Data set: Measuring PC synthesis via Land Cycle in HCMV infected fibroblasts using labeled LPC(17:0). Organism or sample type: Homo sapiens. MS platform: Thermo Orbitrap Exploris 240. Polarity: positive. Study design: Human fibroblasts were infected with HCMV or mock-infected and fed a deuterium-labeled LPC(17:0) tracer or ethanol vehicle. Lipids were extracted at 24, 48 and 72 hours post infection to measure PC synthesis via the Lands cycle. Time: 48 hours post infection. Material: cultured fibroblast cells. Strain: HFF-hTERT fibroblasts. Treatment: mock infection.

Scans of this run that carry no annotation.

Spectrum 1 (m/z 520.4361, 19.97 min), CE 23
mz 74.004 int 100.00, mz 96.914 int 94.78, mz 136.113 int 85.84, mz 395.405 int 94.68

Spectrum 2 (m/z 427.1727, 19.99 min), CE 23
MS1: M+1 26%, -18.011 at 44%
mz 53.949 int 1.20, mz 81.070 int 2.19, mz 92.871 int 1.35, mz 427.173 int 100.00

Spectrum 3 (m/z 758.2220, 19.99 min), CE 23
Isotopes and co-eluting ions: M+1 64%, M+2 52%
mz 221.085 int 11.58, mz 239.094 int 18.31, mz 281.051 int 34.28, mz 299.062 int 100.00, mz 341.019 int 14.16, mz 355.070 int 42.68, mz 359.028 int 46.14, mz 415.037 int 42.41, mz 429.089 int 65.53, mz 503.107 int 55.37

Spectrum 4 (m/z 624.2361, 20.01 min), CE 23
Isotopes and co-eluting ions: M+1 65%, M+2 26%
mz 71.069 int 76.85, mz 102.017 int 83.26, mz 129.160 int 91.07, mz 157.915 int 76.85, mz 225.985 int 87.25, mz 266.281 int 87.53, mz 358.178 int 91.12, mz 372.891 int 100.00, mz 464.092 int 85.90, mz 597.855 int 99.89

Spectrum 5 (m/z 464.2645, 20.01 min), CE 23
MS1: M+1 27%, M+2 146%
mz 54.310 int 86.28, mz 77.325 int 81.35, mz 82.602 int 81.40, mz 96.617 int 96.19, mz 105.604 int 100.00, mz 135.497 int 82.91, mz 193.584 int 86.04, mz 194.521 int 90.38, mz 308.440 int 81.93, mz 419.337 int 82.57

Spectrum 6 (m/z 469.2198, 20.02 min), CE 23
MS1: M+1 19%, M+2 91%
mz 76.086 int 2.37, mz 118.080 int 2.15, mz 171.971 int 2.38, mz 365.073 int 2.49, mz 469.219 int 100.00

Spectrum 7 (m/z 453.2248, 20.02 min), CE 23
mz 71.085 int 3.68, mz 81.070 int 3.38, mz 82.070 int 2.43, mz 95.085 int 5.62, mz 109.101 int 2.94, mz 178.854 int 2.68, mz 183.175 int 2.95, mz 210.824 int 2.42, mz 211.205 int 2.84, mz 453.224 int 100.00

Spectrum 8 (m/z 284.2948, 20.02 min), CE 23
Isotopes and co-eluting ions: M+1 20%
mz 284.295 int 100.00

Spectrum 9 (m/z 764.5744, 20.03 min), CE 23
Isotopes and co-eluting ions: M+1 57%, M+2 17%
mz 102.128 int 100.00, mz 202.066 int 8.15, mz 311.869 int 4.66, mz 332.319 int 4.59, mz 461.452 int 5.14, mz 551.328 int 4.93, mz 607.396 int 20.06, mz 663.455 int 27.59, mz 732.270 int 4.64, mz 760.014 int 4.54

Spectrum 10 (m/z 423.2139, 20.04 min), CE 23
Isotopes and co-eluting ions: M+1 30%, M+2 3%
mz 85.101 int 1.04, mz 89.060 int 2.36, mz 118.070 int 1.02, mz 133.086 int 2.02, mz 148.927 int 0.85, mz 221.000 int 0.94, mz 267.785 int 0.87, mz 298.744 int 0.82, mz 304.942 int 0.96, mz 423.214 int 100.00

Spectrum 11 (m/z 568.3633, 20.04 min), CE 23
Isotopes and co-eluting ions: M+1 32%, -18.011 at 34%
mz 69.921 int 19.24, mz 107.038 int 21.14, mz 157.799 int 23.62, mz 322.950 int 23.35, mz 333.000 int 22.92, mz 349.144 int 21.62, mz 429.337 int 20.96, mz 483.272 int 100.00

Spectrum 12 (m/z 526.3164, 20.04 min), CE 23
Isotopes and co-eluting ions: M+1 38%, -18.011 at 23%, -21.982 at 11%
mz 77.050 int 10.61, mz 78.962 int 12.66, mz 91.010 int 10.63, mz 103.906 int 9.33, mz 107.967 int 21.98, mz 133.086 int 12.57, mz 272.757 int 10.30, mz 327.201 int 34.69, mz 441.225 int 100.00, mz 511.196 int 10.90

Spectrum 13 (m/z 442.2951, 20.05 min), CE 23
mz 83.893 int 16.22, mz 136.058 int 16.15, mz 234.939 int 16.53, mz 352.997 int 15.98, mz 442.300 int 100.00

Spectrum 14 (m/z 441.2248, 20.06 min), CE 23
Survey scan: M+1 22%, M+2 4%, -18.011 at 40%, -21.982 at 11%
mz 441.191 int 4.46, mz 441.224 int 100.00, mz 441.297 int 5.49

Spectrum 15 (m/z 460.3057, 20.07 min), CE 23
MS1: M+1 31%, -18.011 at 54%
mz 52.907 int 73.34, mz 82.945 int 100.00, mz 107.917 int 88.04, mz 176.941 int 73.49, mz 190.219 int 73.49, mz 235.773 int 84.81, mz 282.749 int 79.54, mz 286.114 int 74.66, mz 366.833 int 80.52, mz 408.087 int 91.60

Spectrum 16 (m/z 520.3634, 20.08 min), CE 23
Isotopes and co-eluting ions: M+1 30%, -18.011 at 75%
mz 68.059 int 76.37, mz 179.858 int 100.00, mz 212.826 int 74.56, mz 236.858 int 78.86

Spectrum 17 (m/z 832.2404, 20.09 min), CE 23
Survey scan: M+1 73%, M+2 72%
mz 101.037 int 6.61, mz 221.084 int 16.24, mz 225.044 int 6.90, mz 239.095 int 19.93, mz 281.051 int 20.21, mz 299.061 int 35.94, mz 355.070 int 100.00, mz 415.036 int 15.16, mz 429.089 int 25.93, mz 523.660 int 6.68

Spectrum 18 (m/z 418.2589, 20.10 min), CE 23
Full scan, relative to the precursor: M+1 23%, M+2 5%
mz 58.941 int 93.33, mz 115.156 int 89.37, mz 124.071 int 92.33, mz 143.842 int 88.32, mz 164.944 int 100.00

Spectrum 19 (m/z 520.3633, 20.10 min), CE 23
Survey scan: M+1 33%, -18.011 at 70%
mz 59.044 int 85.55, mz 156.150 int 86.33, mz 158.957 int 82.23, mz 338.053 int 92.53, mz 389.349 int 87.11, mz 476.215 int 100.00, mz 516.802 int 78.66

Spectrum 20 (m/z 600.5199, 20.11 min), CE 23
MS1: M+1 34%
mz 72.985 int 72.71, mz 74.000 int 86.38, mz 77.988 int 86.82, mz 133.086 int 100.00, mz 265.132 int 74.76, mz 396.867 int 76.95, mz 405.296 int 77.10, mz 428.747 int 72.85

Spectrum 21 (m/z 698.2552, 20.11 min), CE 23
mz 102.128 int 100.00, mz 190.808 int 15.01, mz 221.085 int 38.87, mz 239.096 int 18.54, mz 295.103 int 34.47, mz 369.122 int 28.74, mz 397.331 int 19.91, mz 481.425 int 15.22, mz 509.458 int 53.61, mz 537.489 int 20.08

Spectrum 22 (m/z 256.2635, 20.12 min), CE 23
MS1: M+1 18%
mz 256.186 int 0.88, mz 256.263 int 100.00

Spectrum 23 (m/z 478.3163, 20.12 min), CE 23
mz 73.023 int 88.62, mz 79.869 int 81.79, mz 178.992 int 87.30, mz 252.174 int 100.00

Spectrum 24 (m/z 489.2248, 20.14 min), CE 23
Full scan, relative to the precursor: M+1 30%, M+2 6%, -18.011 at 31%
mz 81.916 int 0.54, mz 261.919 int 0.59, mz 377.186 int 1.18, mz 419.726 int 0.62, mz 433.251 int 1.41, mz 489.224 int 100.00

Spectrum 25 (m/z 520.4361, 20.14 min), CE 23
mz 93.073 int 71.24, mz 202.844 int 81.59, mz 208.888 int 86.18, mz 214.162 int 75.24, mz 284.910 int 100.00, mz 431.230 int 85.64, mz 464.271 int 98.29, mz 499.900 int 81.15

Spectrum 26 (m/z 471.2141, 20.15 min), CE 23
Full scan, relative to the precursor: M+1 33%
mz 65.965 int 2.33, mz 272.851 int 2.69, mz 447.515 int 2.14, mz 471.214 int 100.00

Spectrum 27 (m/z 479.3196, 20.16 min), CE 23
mz 50.985 int 52.54, mz 62.033 int 58.20, mz 88.937 int 62.55, mz 136.996 int 54.10, mz 182.993 int 55.76, mz 195.793 int 57.71, mz 202.066 int 100.00, mz 310.898 int 55.62, mz 427.265 int 58.20, mz 449.836 int 63.13

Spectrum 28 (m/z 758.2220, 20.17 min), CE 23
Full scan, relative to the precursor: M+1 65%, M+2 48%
mz 221.085 int 20.62, mz 225.043 int 12.59, mz 239.095 int 19.60, mz 281.051 int 50.34, mz 299.062 int 100.00, mz 355.070 int 54.20, mz 359.029 int 41.24, mz 415.037 int 51.03, mz 429.089 int 71.19, mz 503.108 int 66.11

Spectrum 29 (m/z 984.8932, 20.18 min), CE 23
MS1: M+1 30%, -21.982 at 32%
mz 224.979 int 81.74, mz 479.792 int 100.00, mz 628.789 int 88.92, mz 885.559 int 80.52

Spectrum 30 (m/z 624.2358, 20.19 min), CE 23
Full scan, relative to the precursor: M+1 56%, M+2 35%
mz 97.971 int 80.57, mz 149.895 int 87.94, mz 237.874 int 81.25, mz 239.095 int 97.61, mz 271.793 int 74.02, mz 295.104 int 100.00, mz 310.218 int 71.53, mz 342.800 int 78.08, mz 417.210 int 76.66, mz 604.295 int 78.96

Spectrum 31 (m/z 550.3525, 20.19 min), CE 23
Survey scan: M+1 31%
mz 66.950 int 100.00, mz 189.814 int 91.48, mz 377.068 int 89.84

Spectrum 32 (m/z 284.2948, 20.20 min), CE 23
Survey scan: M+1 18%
mz 284.294 int 100.00

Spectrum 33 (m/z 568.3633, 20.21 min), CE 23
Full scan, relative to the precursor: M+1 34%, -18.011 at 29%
mz 119.112 int 19.47, mz 182.883 int 22.40, mz 217.237 int 19.25, mz 270.759 int 22.02, mz 274.024 int 19.38, mz 449.128 int 21.37, mz 483.272 int 100.00

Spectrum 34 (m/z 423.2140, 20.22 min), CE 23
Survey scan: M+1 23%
mz 89.060 int 1.93, mz 104.137 int 0.94, mz 133.086 int 1.17, mz 135.987 int 0.85, mz 172.792 int 0.90, mz 222.181 int 0.82, mz 413.906 int 0.89, mz 423.214 int 100.00

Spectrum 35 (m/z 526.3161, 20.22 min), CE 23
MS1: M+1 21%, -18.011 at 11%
mz 107.096 int 10.60, mz 107.967 int 17.21, mz 232.903 int 9.26, mz 235.933 int 12.15, mz 327.202 int 23.54, mz 441.224 int 100.00, mz 484.020 int 9.81, mz 507.567 int 10.60, mz 524.047 int 11.36

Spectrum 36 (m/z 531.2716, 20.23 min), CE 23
mz 232.016 int 2.47, mz 254.892 int 2.50, mz 263.296 int 2.63, mz 266.860 int 2.74, mz 531.272 int 100.00

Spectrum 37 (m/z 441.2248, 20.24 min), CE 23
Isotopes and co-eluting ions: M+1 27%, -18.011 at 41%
mz 441.191 int 4.74, mz 441.224 int 100.00, mz 441.297 int 6.49

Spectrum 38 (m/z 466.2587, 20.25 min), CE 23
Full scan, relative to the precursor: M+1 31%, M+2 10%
mz 107.967 int 100.00, mz 179.116 int 50.29, mz 191.841 int 63.13, mz 220.137 int 52.59, mz 228.268 int 49.85, mz 381.167 int 94.82, mz 387.831 int 53.17

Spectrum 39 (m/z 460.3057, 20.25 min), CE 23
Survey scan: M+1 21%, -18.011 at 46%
mz 53.066 int 93.85, mz 93.936 int 92.24, mz 93.953 int 100.00, mz 132.885 int 99.76, mz 281.924 int 98.24, mz 333.227 int 96.09, mz 358.948 int 77.98, mz 397.404 int 87.11

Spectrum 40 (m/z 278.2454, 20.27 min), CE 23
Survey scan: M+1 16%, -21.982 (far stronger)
mz 74.042 int 10.97, mz 80.085 int 12.68, mz 103.113 int 11.08, mz 109.964 int 12.03, mz 149.024 int 33.52, mz 266.322 int 12.50, mz 278.245 int 100.00

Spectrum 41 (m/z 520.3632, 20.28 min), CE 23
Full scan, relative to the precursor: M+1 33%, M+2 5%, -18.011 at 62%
mz 58.117 int 100.00, mz 63.155 int 96.73, mz 63.607 int 89.26, mz 78.438 int 91.70, mz 124.416 int 89.16, mz 145.407 int 92.92, mz 165.969 int 80.22, mz 261.286 int 93.16, mz 300.062 int 95.07

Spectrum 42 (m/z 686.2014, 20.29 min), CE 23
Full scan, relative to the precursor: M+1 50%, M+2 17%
mz 239.095 int 15.65, mz 299.063 int 13.78, mz 355.070 int 40.06, mz 356.070 int 15.50, mz 357.068 int 34.52, mz 359.029 int 16.63, mz 361.026 int 23.73, mz 429.089 int 49.39, mz 430.088 int 37.13, mz 431.087 int 100.00

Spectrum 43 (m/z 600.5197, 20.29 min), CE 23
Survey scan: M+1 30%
mz 175.101 int 80.08, mz 196.200 int 78.08, mz 198.972 int 81.40, mz 254.760 int 86.91, mz 415.254 int 100.00, mz 577.294 int 85.25, mz 585.330 int 76.46

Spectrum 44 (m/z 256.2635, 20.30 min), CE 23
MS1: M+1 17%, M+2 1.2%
mz 256.186 int 0.84, mz 256.263 int 100.00

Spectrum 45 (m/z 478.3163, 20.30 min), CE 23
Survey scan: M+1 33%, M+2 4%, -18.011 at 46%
mz 58.303 int 89.84, mz 76.740 int 100.00, mz 81.887 int 78.56, mz 182.048 int 79.98, mz 203.266 int 90.48

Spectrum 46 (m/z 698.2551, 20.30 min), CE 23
mz 102.128 int 100.00, mz 225.043 int 20.48, mz 239.094 int 29.25, mz 295.104 int 37.87, mz 361.040 int 18.23, mz 369.122 int 47.19, mz 397.331 int 28.61, mz 509.456 int 42.29, mz 537.487 int 32.69, mz 548.109 int 18.32

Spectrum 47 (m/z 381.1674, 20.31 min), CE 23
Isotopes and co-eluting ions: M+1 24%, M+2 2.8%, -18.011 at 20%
mz 380.353 int 1.25, mz 381.167 int 100.00, mz 381.297 int 7.61, mz 381.355 int 1.61

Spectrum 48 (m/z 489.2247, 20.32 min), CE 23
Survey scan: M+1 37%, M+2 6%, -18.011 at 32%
mz 65.083 int 0.52, mz 88.869 int 0.56, mz 108.910 int 0.51, mz 247.788 int 0.54, mz 311.683 int 0.57, mz 339.831 int 0.58, mz 377.186 int 1.10, mz 410.819 int 0.65, mz 433.250 int 1.28, mz 489.224 int 100.00

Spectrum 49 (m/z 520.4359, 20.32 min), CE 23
mz 144.150 int 88.96, mz 188.095 int 86.62, mz 191.999 int 78.03, mz 308.826 int 80.91, mz 391.338 int 100.00

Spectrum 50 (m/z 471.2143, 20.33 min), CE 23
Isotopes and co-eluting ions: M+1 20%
mz 54.892 int 1.82, mz 158.877 int 1.90, mz 240.914 int 1.73, mz 410.499 int 1.93, mz 471.214 int 100.00

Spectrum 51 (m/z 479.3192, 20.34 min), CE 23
mz 99.866 int 95.91, mz 101.071 int 98.59, mz 146.095 int 93.31, mz 195.009 int 83.95, mz 322.667 int 98.66, mz 328.207 int 88.11, mz 377.333 int 88.56, mz 472.705 int 100.00

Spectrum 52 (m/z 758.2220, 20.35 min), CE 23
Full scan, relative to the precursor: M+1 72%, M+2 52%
mz 221.084 int 13.24, mz 239.095 int 15.81, mz 281.051 int 28.47, mz 299.062 int 100.00, mz 341.018 int 10.64, mz 355.070 int 38.35, mz 359.029 int 32.54, mz 415.036 int 42.85, mz 429.089 int 54.00, mz 503.107 int 55.37

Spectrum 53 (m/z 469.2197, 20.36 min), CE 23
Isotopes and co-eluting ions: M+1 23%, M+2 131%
mz 66.075 int 1.91, mz 68.064 int 2.27, mz 105.911 int 2.06, mz 138.004 int 2.17, mz 138.952 int 1.93, mz 305.747 int 2.23, mz 399.188 int 2.30, mz 412.227 int 1.88, mz 457.424 int 1.89, mz 469.219 int 100.00

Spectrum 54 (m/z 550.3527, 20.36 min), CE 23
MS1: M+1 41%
mz 66.978 int 98.07, mz 120.006 int 91.41, mz 128.908 int 99.36, mz 137.820 int 95.83, mz 140.001 int 100.00

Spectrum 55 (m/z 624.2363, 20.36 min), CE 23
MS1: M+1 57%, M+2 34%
mz 239.097 int 100.00, mz 295.104 int 78.61, mz 302.310 int 71.92, mz 435.342 int 85.96, mz 529.391 int 72.16

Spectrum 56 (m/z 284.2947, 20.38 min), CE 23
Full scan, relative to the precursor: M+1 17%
mz 284.295 int 100.00

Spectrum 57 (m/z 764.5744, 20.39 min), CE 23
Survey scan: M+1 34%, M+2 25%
mz 92.920 int 4.39, mz 102.128 int 100.00, mz 175.882 int 3.81, mz 451.122 int 4.52, mz 607.392 int 12.19, mz 663.454 int 19.67

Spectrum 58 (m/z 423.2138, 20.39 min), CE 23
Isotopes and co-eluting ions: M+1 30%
mz 52.983 int 0.87, mz 72.954 int 0.89, mz 79.936 int 0.84, mz 100.915 int 0.77, mz 133.086 int 1.88, mz 218.186 int 0.86, mz 423.214 int 100.00

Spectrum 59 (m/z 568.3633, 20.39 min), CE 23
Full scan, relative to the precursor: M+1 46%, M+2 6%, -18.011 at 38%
mz 95.021 int 18.04, mz 120.912 int 19.17, mz 227.949 int 15.84, mz 397.212 int 19.74, mz 483.272 int 100.00

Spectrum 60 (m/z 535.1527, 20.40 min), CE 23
mz 67.900 int 55.03, mz 299.062 int 100.00, mz 299.174 int 59.04, mz 369.298 int 67.28, mz 399.180 int 93.43, mz 447.282 int 54.78

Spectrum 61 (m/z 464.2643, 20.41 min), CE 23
mz 71.068 int 92.24, mz 149.922 int 99.22, mz 176.790 int 100.00, mz 254.037 int 93.26

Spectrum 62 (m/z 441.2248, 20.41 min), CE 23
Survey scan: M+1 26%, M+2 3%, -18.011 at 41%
mz 441.191 int 4.35, mz 441.224 int 100.00, mz 441.298 int 5.56

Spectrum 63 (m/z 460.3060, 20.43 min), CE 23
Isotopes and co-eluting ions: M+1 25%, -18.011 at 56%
mz 53.895 int 78.51, mz 82.945 int 100.00, mz 115.979 int 68.12, mz 405.174 int 76.20, mz 439.713 int 77.76

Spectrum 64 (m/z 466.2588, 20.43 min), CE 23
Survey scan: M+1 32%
mz 71.996 int 50.49, mz 107.966 int 50.88, mz 170.015 int 60.16, mz 223.003 int 42.48, mz 228.773 int 51.12, mz 259.301 int 51.27, mz 381.167 int 100.00

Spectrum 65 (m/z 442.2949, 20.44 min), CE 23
mz 103.073 int 20.26, mz 127.116 int 21.30, mz 131.009 int 22.23, mz 166.145 int 19.17, mz 256.009 int 21.70, mz 261.043 int 20.02, mz 358.057 int 19.32, mz 402.261 int 19.45, mz 416.811 int 19.54, mz 442.301 int 100.00

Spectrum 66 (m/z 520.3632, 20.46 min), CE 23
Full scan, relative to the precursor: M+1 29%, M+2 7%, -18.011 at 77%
mz 62.940 int 85.64, mz 69.934 int 93.07, mz 76.979 int 96.78, mz 97.941 int 82.18, mz 107.967 int 100.00, mz 114.076 int 86.23, mz 387.032 int 85.01, mz 394.936 int 85.60, mz 435.815 int 90.04, mz 447.142 int 93.99

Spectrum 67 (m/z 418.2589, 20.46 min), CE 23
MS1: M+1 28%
mz 51.016 int 68.11, mz 61.893 int 73.05, mz 62.932 int 84.23, mz 78.893 int 84.33, mz 78.895 int 83.32, mz 124.885 int 79.60, mz 157.050 int 83.93, mz 218.855 int 67.20, mz 409.488 int 79.55, mz 418.260 int 100.00

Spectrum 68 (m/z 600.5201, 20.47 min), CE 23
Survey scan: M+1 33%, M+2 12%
mz 81.888 int 91.75, mz 133.086 int 86.82, mz 146.139 int 92.33, mz 173.929 int 75.68, mz 201.018 int 83.11, mz 368.065 int 100.00, mz 477.338 int 91.46

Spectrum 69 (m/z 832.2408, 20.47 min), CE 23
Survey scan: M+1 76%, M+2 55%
mz 107.132 int 8.18, mz 221.085 int 16.42, mz 239.095 int 22.52, mz 281.052 int 10.11, mz 299.063 int 29.42, mz 355.070 int 100.00, mz 405.222 int 8.29, mz 415.037 int 18.77, mz 429.088 int 22.36, mz 503.108 int 11.01

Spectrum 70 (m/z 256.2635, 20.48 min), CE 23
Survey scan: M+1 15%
mz 256.186 int 0.91, mz 256.263 int 100.00

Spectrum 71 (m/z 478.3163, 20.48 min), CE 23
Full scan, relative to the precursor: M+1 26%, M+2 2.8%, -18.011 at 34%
mz 71.814 int 88.62, mz 71.934 int 82.03, mz 72.250 int 100.00, mz 82.302 int 87.79, mz 109.607 int 89.26, mz 181.635 int 83.11, mz 196.645 int 87.06, mz 206.680 int 88.38, mz 234.555 int 80.86, mz 387.817 int 82.76

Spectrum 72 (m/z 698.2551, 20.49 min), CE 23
mz 102.128 int 100.00, mz 148.927 int 24.85, mz 239.095 int 49.54, mz 295.103 int 79.88, mz 299.061 int 23.93, mz 309.330 int 25.27, mz 369.123 int 51.81, mz 397.329 int 41.02, mz 509.458 int 61.23, mz 537.491 int 30.81

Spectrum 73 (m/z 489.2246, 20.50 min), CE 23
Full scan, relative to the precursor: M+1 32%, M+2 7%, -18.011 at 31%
mz 125.831 int 0.61, mz 202.066 int 0.94, mz 203.879 int 0.57, mz 230.064 int 0.64, mz 377.186 int 0.83, mz 418.998 int 0.55, mz 433.250 int 0.64, mz 489.225 int 100.00

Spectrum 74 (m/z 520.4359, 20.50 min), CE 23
mz 95.922 int 63.48, mz 101.087 int 66.41, mz 210.023 int 71.92, mz 222.843 int 100.00, mz 231.857 int 64.99, mz 465.724 int 70.41

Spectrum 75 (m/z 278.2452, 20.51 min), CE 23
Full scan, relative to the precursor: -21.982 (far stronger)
mz 91.876 int 13.92, mz 97.132 int 13.54, mz 101.951 int 20.02, mz 144.830 int 17.14, mz 149.023 int 28.61, mz 154.812 int 14.92, mz 163.069 int 17.00, mz 278.246 int 100.00

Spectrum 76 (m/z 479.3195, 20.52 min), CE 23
mz 92.044 int 88.80, mz 189.931 int 100.00, mz 285.841 int 96.72, mz 453.891 int 97.39

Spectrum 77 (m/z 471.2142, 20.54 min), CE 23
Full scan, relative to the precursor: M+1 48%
mz 58.933 int 1.78, mz 87.956 int 2.01, mz 90.951 int 2.32, mz 271.786 int 1.80, mz 290.321 int 1.99, mz 336.694 int 1.92, mz 471.214 int 100.00

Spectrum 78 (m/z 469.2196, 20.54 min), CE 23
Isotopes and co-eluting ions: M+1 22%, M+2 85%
mz 147.123 int 2.19, mz 269.160 int 2.35, mz 469.219 int 100.00

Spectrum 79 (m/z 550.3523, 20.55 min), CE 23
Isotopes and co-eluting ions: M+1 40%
mz 91.920 int 94.32, mz 115.899 int 100.00, mz 258.740 int 87.93, mz 324.043 int 87.22

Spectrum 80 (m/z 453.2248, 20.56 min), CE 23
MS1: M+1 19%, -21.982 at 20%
mz 56.062 int 3.17, mz 57.070 int 4.06, mz 81.070 int 6.04, mz 95.086 int 3.65, mz 109.101 int 3.61, mz 127.112 int 3.09, mz 155.143 int 6.48, mz 184.158 int 2.66, mz 341.738 int 2.98, mz 453.225 int 100.00

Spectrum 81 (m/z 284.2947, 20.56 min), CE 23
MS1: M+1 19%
mz 284.295 int 100.00

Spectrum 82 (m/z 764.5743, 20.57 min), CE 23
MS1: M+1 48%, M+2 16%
mz 102.128 int 100.00, mz 143.955 int 3.91, mz 283.139 int 4.74, mz 337.784 int 4.31, mz 514.671 int 4.21, mz 607.390 int 11.43, mz 663.453 int 23.68, mz 743.347 int 5.29

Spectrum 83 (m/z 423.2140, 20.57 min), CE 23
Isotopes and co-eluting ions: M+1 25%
mz 51.956 int 0.91, mz 78.882 int 0.88, mz 89.060 int 1.93, mz 131.946 int 0.80, mz 133.086 int 1.37, mz 214.145 int 0.78, mz 260.256 int 0.95, mz 423.214 int 100.00

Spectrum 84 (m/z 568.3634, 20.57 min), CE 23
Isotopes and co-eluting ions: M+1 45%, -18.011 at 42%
mz 150.101 int 24.01, mz 201.813 int 23.24, mz 387.259 int 28.56, mz 455.884 int 23.30, mz 483.272 int 100.00

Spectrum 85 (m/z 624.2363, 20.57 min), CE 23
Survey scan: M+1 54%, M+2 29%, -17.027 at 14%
mz 71.006 int 94.17, mz 84.072 int 92.14, mz 194.951 int 97.72, mz 202.784 int 94.30, mz 414.219 int 100.00, mz 509.269 int 93.60

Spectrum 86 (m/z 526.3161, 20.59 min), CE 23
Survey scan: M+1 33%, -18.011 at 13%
mz 58.957 int 11.30, mz 79.047 int 11.43, mz 107.967 int 30.91, mz 133.086 int 12.73, mz 143.094 int 12.41, mz 327.201 int 33.11, mz 378.461 int 12.01, mz 441.225 int 100.00, mz 497.896 int 14.04, mz 524.582 int 11.57

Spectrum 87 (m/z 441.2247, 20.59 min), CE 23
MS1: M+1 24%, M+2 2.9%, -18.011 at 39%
mz 441.224 int 100.00, mz 441.298 int 6.16

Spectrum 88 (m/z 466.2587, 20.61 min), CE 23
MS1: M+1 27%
mz 136.126 int 40.58, mz 161.027 int 49.34, mz 380.337 int 48.56, mz 381.166 int 100.00

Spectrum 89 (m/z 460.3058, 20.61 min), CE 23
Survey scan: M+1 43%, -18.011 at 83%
mz 51.668 int 58.89, mz 56.374 int 64.75, mz 132.507 int 71.63, mz 175.949 int 76.46, mz 185.329 int 62.45, mz 223.101 int 68.16, mz 258.431 int 70.12, mz 460.307 int 100.00

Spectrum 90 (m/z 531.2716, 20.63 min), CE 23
mz 112.115 int 2.97, mz 141.185 int 2.75, mz 239.805 int 3.19, mz 370.299 int 3.55, mz 392.057 int 2.98, mz 531.271 int 100.00

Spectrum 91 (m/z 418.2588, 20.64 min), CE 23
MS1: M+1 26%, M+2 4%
mz 54.055 int 100.00, mz 85.938 int 79.41, mz 158.803 int 80.47, mz 310.353 int 92.58, mz 332.927 int 91.81, mz 332.954 int 98.75, mz 418.258 int 94.54

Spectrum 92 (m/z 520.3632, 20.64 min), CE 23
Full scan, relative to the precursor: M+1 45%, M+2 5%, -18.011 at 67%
mz 193.915 int 83.30, mz 194.846 int 93.36, mz 220.848 int 97.41, mz 299.063 int 83.40, mz 434.322 int 82.57, mz 447.143 int 100.00

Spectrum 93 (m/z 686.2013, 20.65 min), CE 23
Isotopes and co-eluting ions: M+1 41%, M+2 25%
mz 355.070 int 27.27, mz 356.071 int 13.51, mz 357.068 int 32.35, mz 359.028 int 26.61, mz 360.030 int 11.51, mz 361.026 int 18.27, mz 429.089 int 34.33, mz 430.089 int 38.72, mz 431.086 int 100.00, mz 686.198 int 14.56

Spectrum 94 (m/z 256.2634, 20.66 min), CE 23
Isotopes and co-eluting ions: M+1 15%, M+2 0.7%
mz 256.186 int 0.93, mz 256.263 int 100.00

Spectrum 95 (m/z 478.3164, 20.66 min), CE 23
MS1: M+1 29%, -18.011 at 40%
mz 62.937 int 97.95, mz 94.030 int 87.70, mz 123.983 int 98.44, mz 149.133 int 91.31, mz 315.712 int 95.85, mz 319.713 int 100.00, mz 454.547 int 92.09

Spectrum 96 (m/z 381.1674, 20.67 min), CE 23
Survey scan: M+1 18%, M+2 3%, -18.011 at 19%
mz 84.065 int 0.59, mz 381.167 int 100.00

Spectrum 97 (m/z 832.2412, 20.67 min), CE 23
mz 183.990 int 5.75, mz 221.085 int 8.64, mz 239.095 int 5.95, mz 281.051 int 10.01, mz 299.062 int 23.57, mz 355.070 int 100.00, mz 359.028 int 11.06, mz 415.038 int 11.69, mz 429.089 int 18.64, mz 503.343 int 6.05

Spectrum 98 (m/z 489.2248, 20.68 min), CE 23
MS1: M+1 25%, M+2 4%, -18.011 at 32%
mz 64.977 int 0.52, mz 163.031 int 0.53, mz 204.140 int 0.57, mz 272.964 int 0.54, mz 279.739 int 0.59, mz 377.187 int 1.40, mz 400.984 int 0.81, mz 418.993 int 0.59, mz 433.251 int 1.14, mz 489.224 int 100.00

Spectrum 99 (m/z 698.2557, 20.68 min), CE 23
mz 102.128 int 100.00, mz 162.147 int 16.16, mz 221.084 int 18.10, mz 295.103 int 34.11, mz 313.115 int 16.61, mz 366.931 int 17.02, mz 369.122 int 37.30, mz 456.651 int 15.26, mz 509.458 int 23.14, mz 537.489 int 34.08

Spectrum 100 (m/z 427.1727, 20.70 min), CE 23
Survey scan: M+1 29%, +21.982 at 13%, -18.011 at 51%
mz 85.049 int 1.16, mz 85.944 int 1.26, mz 90.977 int 2.19, mz 418.247 int 1.25, mz 427.173 int 100.00

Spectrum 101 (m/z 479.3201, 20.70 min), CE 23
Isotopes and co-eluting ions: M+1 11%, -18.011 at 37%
mz 60.903 int 83.69, mz 207.107 int 95.80, mz 299.828 int 93.41, mz 305.720 int 92.63, mz 341.060 int 83.54, mz 421.159 int 100.00, mz 431.244 int 91.50, mz 443.901 int 90.04

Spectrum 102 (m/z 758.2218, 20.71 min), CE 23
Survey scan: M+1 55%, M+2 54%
mz 149.045 int 12.40, mz 221.084 int 20.94, mz 239.095 int 17.09, mz 281.051 int 38.75, mz 299.062 int 100.00, mz 355.070 int 41.89, mz 359.029 int 40.72, mz 415.037 int 47.46, mz 429.089 int 64.50, mz 503.107 int 71.00

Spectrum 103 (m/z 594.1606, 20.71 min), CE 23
mz 90.977 int 100.00, mz 93.090 int 34.16, mz 201.972 int 35.10, mz 202.089 int 67.79, mz 423.747 int 37.49

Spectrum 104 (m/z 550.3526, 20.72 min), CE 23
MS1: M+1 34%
mz 103.019 int 94.39, mz 202.991 int 100.00, mz 299.119 int 81.60

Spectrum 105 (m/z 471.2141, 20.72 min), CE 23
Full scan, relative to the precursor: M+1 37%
mz 55.040 int 1.79, mz 108.010 int 1.91, mz 118.946 int 1.82, mz 181.139 int 1.98, mz 267.774 int 1.94, mz 342.827 int 2.02, mz 471.214 int 100.00

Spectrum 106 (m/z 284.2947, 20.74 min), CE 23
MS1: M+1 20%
mz 284.295 int 100.00

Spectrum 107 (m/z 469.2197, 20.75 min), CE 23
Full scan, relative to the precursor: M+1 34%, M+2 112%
mz 50.075 int 2.47, mz 67.010 int 2.25, mz 104.082 int 2.20, mz 233.010 int 2.62, mz 455.271 int 2.33, mz 469.219 int 100.00

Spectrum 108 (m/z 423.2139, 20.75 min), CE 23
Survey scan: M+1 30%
mz 53.943 int 0.73, mz 79.012 int 1.02, mz 89.060 int 1.78, mz 215.778 int 0.70, mz 423.214 int 100.00

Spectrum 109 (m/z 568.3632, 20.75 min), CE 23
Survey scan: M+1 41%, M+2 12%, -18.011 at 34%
mz 80.078 int 21.63, mz 91.817 int 21.39, mz 105.231 int 28.91, mz 105.235 int 25.63, mz 107.319 int 21.00, mz 109.353 int 27.73, mz 136.709 int 27.10, mz 297.628 int 23.99, mz 330.486 int 24.19, mz 483.272 int 100.00

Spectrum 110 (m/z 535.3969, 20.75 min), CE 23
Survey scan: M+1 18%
mz 98.960 int 1.26, mz 190.884 int 1.19, mz 281.051 int 1.23, mz 282.316 int 1.18, mz 299.062 int 3.42, mz 334.825 int 1.09, mz 399.177 int 1.35, mz 432.810 int 1.04, mz 435.521 int 1.19, mz 535.397 int 100.00

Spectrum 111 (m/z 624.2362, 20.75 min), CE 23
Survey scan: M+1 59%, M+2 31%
mz 96.950 int 73.83, mz 97.052 int 74.17, mz 173.822 int 72.56, mz 226.081 int 78.12, mz 365.128 int 82.42, mz 369.123 int 100.00, mz 386.167 int 68.41, mz 398.916 int 70.36, mz 428.886 int 72.31, mz 479.457 int 73.58

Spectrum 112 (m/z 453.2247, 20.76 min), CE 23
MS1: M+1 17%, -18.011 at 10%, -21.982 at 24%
mz 71.086 int 3.11, mz 81.070 int 8.29, mz 83.086 int 2.77, mz 97.047 int 2.52, mz 110.981 int 2.68, mz 155.143 int 5.91, mz 183.174 int 6.12, mz 237.259 int 2.85, mz 253.994 int 2.49, mz 453.224 int 100.00

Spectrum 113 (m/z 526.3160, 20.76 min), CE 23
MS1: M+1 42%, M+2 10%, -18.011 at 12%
mz 85.969 int 8.74, mz 89.060 int 11.19, mz 107.967 int 18.92, mz 199.162 int 9.99, mz 327.202 int 23.72, mz 355.215 int 10.57, mz 441.225 int 100.00

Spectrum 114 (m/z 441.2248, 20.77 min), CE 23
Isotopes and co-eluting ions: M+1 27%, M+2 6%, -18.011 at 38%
mz 418.135 int 0.55, mz 441.224 int 100.00

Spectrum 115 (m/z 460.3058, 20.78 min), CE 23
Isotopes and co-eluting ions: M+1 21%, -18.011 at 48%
mz 60.055 int 77.20, mz 82.945 int 51.22, mz 132.982 int 58.25, mz 413.697 int 54.15, mz 460.303 int 100.00

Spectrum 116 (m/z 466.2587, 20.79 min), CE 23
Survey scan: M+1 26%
mz 65.906 int 65.87, mz 107.967 int 71.00, mz 117.143 int 54.44, mz 128.864 int 59.57, mz 257.133 int 53.37, mz 264.912 int 53.86, mz 381.168 int 100.00, mz 411.894 int 62.65, mz 424.195 int 59.47

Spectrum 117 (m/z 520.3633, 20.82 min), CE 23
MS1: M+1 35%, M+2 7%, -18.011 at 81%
mz 66.072 int 100.00, mz 73.960 int 89.21, mz 138.979 int 95.90, mz 159.157 int 97.66

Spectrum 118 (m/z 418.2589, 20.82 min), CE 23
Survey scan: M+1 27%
mz 264.816 int 95.03, mz 285.824 int 97.14, mz 298.076 int 99.07, mz 323.197 int 100.00
